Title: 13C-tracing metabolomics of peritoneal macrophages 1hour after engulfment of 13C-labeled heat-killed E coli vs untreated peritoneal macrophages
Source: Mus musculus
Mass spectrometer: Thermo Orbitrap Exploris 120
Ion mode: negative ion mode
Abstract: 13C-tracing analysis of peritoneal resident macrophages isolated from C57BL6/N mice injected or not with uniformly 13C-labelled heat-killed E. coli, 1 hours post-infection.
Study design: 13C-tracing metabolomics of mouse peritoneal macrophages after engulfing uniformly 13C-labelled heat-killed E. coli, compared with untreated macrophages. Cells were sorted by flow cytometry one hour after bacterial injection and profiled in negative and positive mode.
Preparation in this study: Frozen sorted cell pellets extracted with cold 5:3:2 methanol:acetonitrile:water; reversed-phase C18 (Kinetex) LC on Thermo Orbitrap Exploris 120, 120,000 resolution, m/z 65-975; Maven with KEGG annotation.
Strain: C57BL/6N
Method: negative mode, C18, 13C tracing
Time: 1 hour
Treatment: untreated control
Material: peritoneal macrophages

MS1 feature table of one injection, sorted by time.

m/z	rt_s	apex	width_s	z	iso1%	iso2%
78.959	236	1.3e5	21	-	-	-
295.831	236	1.1e5	10	-	-	-
236.887	236	9.6e4	13	-	-	-
214.859	237	9.4e4	11	-	-	-
173.046	238	3.0e5	22	-	-	-
196.895	238	2.1e5	12	-	-	-
340.796	238	1.4e5	16	1	21	-
334.798	238	7.2e4	16	-	-	-
338.795	239	9.6e4	16	-	-	-
337.797	239	8.8e4	14	-	-	-
256.846	240	2.6e5	14	-	-	-
126.965	240	7.0e5	2	-	-	-
201.906	241	9.8e4	15	-	-	-
94.981	241	3.8e5	8	-	-	-
220.914	241	1.6e5	34	-	-	-
178.903	242	7.9e4	36	-	-	-
103.040	243	2.8e5	3	-	-	-
302.917	243	7.0e4	20	-	-	-
83.025	244	3.5e5	3	-	-	-
282.958	244	7.3e4	29	-	-	-
310.935	244	8.1e4	9	-	-	-
260.906	244	7.3e4	19	-	-	-
328.984	244	9.7e4	11	-	-	-
126.965	244	6.8e5	4	-	-	-
204.971	244	2.3e5	20	-	-	-
246.981	244	2.2e5	16	-	-	-
181.009	244	1.6e5	18	1	10	-
286.974	244	1.4e5	16	-	-	-
162.960	244	7.3e4	12	-	-	-
392.938	245	7.5e4	5	-	-	-
127.001	245	5.0e5	3	-	-	-
352.946	245	1.0e5	11	-	-	-
116.930	245	9.7e4	2	-	-	-
270.942	245	1.2e5	8	-	-	-
103.040	246	2.6e5	2	-	-	-
126.965	246	6.5e5	1	-	-	-
83.025	246	3.9e5	3	-	-	-
127.001	247	4.7e5	1	-	-	-
114.934	248	2.6e5	10	-	-	-
103.040	248	2.7e5	1	-	-	-
83.025	248	5.3e5	1	-	-	-
94.981	248	2.9e5	2	-	-	-
127.001	248	4.1e5	3	-	-	-
106.041	248	2.3e5	14	-	-	-
126.965	250	7.1e5	2	-	-	-
192.911	250	2.1e5	1	-	-	-
117.929	250	5.7e5	1	-	-	-
134.895	251	6.0e5	1	-	-	-
192.911	251	2.2e5	2	-	-	-
117.929	251	5.5e5	2	-	-	-
109.041	251	1.3e5	7	-	-	-
126.965	252	6.8e5	5	-	-	-
155.002	252	3.1e5	13	-	-	-
96.970	252	3.9e5	3	-	-	-
103.040	253	2.7e5	2	-	-	-
117.929	253	5.4e5	10	-	-	-
83.025	254	6.3e5	6	-	-	-
129.056	254	1.7e5	4	-	-	-
192.911	255	1.8e5	1	-	-	-
160.893	255	1.5e5	25	-	-	-
96.970	255	3.7e5	10	-	-	-
162.893	255	2.1e5	20	-	-	-
89.024	256	2.7e5	8	-	-	-
68.014	257	2.2e5	16	-	-	-
109.041	257	1.4e5	13	-	-	-
127.001	258	3.5e5	9	-	-	-
121.030	258	9.7e4	13	-	-	-
89.024	258	2.4e5	1	-	-	-
114.934	258	2.1e5	2	-	-	-
103.040	259	2.8e5	13	-	-	-
162.893	259	2.1e5	4	-	-	-
126.965	259	6.8e5	3	-	-	-
136.892	259	1.5e5	2	-	-	-
173.046	260	1.8e5	3	-	-	-
120.032	261	2.6e5	15	-	-	-
126.965	261	6.7e5	2	-	-	-
89.024	262	2.3e5	2	-	-	-
129.056	262	1.7e5	19	-	-	-
162.893	262	1.9e5	4	-	-	-
134.895	263	4.7e5	4	-	-	-
126.965	264	6.8e5	3	-	-	-
173.046	265	1.9e5	3	-	-	-
96.970	265	3.3e5	3	-	-	-
155.002	265	2.8e5	8	-	-	-
126.905	266	1.6e5	16	-	-	-
109.041	267	1.1e5	4	-	-	-
127.001	267	3.3e5	2	-	-	-
114.934	267	2.0e5	10	-	-	-
173.046	268	2.0e5	8	-	-	-
126.905	268	1.7e5	9	-	-	-
68.014	269	2.3e5	4	-	-	-
97.041	269	1.2e5	28	-	-	-
89.024	271	2.2e5	2	-	-	-
127.001	271	3.4e5	4	-	-	-
78.919	271	8.3e5	2	-	-	-
121.030	271	9.9e4	32	-	-	-
155.002	272	2.5e5	12	-	-	-
126.965	272	6.9e5	8	-	-	-
96.970	272	3.0e5	7	-	-	-
94.981	272	2.5e5	3	-	-	-
